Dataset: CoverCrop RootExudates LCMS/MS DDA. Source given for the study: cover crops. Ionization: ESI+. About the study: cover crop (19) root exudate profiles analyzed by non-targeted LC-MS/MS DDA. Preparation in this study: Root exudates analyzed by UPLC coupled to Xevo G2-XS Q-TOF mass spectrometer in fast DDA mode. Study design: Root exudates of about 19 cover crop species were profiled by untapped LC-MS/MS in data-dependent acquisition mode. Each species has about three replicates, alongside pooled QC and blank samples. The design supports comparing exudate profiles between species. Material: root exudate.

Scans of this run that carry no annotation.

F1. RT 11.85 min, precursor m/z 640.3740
87.046	795
180.116	673
297.281	489
340.305	938
441.324	489
457.293	530
475.770	693
507.329	530
550.330	489
622.394	999

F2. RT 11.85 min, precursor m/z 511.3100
89.063	999
159.140	672
221.120	492
256.896	590
370.248	540
379.188	492
406.120	655
407.678	524
451.260	868
494.333	540

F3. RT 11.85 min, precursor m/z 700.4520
218.159	23
427.279	60
465.490	30
493.219	26
595.932	21
627.336	22
633.478	22
656.383	46
668.245	22
700.462	999

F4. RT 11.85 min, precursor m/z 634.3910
170.121	278
186.122	268
227.199	248
283.131	248
345.026	248
548.313	268
557.071	278
603.369	297
618.426	268
634.385	999

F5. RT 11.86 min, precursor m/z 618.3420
385.350	627
484.816	604
504.978	999
518.261	604
536.864	860
560.324	651
573.322	953
590.340	860
604.349	906
606.713	836

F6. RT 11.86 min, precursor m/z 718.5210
310.146	66
374.891	51
456.882	83
577.515	999
577.539	243
578.522	394
580.324	51
589.826	63
656.280	95
679.742	125

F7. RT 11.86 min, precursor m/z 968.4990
291.216	46
429.289	72
555.607	44
574.349	48
603.470	58
686.339	46
720.346	66
782.757	40
868.836	60
968.497	999

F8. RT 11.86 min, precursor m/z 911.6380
511.347	999
540.760	428
602.405	673
621.362	469
750.776	428
776.452	714
814.416	673
816.746	693
853.458	816
894.299	469

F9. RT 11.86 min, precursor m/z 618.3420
104.999	999
111.006	608
320.931	717
338.793	934
403.191	760
492.760	651
547.372	868
561.115	868
574.427	695
602.088	890

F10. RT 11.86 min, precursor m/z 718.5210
282.280	60
307.152	60
322.297	103
430.270	83
491.270	65
575.357	65
577.506	431
577.527	999
578.526	461
602.195	75

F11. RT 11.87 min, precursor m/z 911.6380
89.054	16
177.079	22
223.091	19
611.165	17
614.654	15
698.443	15
829.945	23
831.007	19
876.530	19
911.629	999

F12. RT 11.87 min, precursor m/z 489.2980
196.106	489
201.122	693
251.152	571
272.184	591
277.191	510
337.101	489
446.409	530
448.210	999
449.220	917
450.297	489
